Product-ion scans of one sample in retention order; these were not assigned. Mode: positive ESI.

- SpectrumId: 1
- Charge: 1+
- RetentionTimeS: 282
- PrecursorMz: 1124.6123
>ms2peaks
• [1124.6113, 681]
• [1025.5413, 65]
• [997.0988, 30]
• [861.4662, 253]
• [860.4634, 999]
• [799.5560, 29]
• [788.4755, 35]
• [763.4481, 68]
• [717.4365, 35]
• [263.1021, 31]
//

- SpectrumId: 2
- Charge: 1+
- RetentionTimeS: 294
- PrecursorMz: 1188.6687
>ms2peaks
• [652.3344, 924]
• [505.2819, 397]
• [477.2867, 242]
• [424.2569, 246]
• [392.1973, 999]
• [327.2032, 498]
• [325.1873, 418]
• [261.1600, 244]
• [245.1287, 729]
• [183.1493, 364]
//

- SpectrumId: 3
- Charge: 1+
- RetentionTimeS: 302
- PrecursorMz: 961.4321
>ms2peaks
• [556.2044, 169]
• [528.2092, 67]
• [407.1565, 348]
• [406.1725, 87]
• [379.1619, 45]
• [308.0887, 34]
• [293.1501, 103]
• [208.1335, 50]
• [179.0456, 56]
• [122.0602, 999]
//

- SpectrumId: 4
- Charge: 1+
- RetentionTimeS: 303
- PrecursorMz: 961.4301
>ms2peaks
• [556.2041, 168]
• [528.2094, 69]
• [407.1565, 358]
• [406.1727, 84]
• [379.1612, 45]
• [308.0876, 42]
• [293.1497, 111]
• [208.1334, 55]
• [179.0452, 60]
• [122.0601, 999]
//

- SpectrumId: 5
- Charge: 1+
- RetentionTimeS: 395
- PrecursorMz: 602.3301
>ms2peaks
• [304.0800, 37]
• [300.2619, 129]
• [299.2585, 999]
• [286.0689, 43]
• [268.0585, 54]
• [220.0373, 217]
//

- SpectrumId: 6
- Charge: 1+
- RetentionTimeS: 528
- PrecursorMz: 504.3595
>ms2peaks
• [459.3012, 81]
• [404.2434, 85]
• [403.2400, 452]
• [348.1806, 139]
• [347.1775, 999]
• [291.1143, 106]
• [123.0805, 55]
• [113.0598, 34]
• [111.0805, 23]
• [109.0648, 28]
//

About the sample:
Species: Tumebacillus sp. BK434
Acquired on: Q Exactive
Strain: Tumebacillus sp. BK434
Medium: R2A
Method: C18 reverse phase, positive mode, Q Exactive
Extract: methanol-water (1:1)
Material: culture supernatant
Data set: Populus trees 153 microbial isolates
Repository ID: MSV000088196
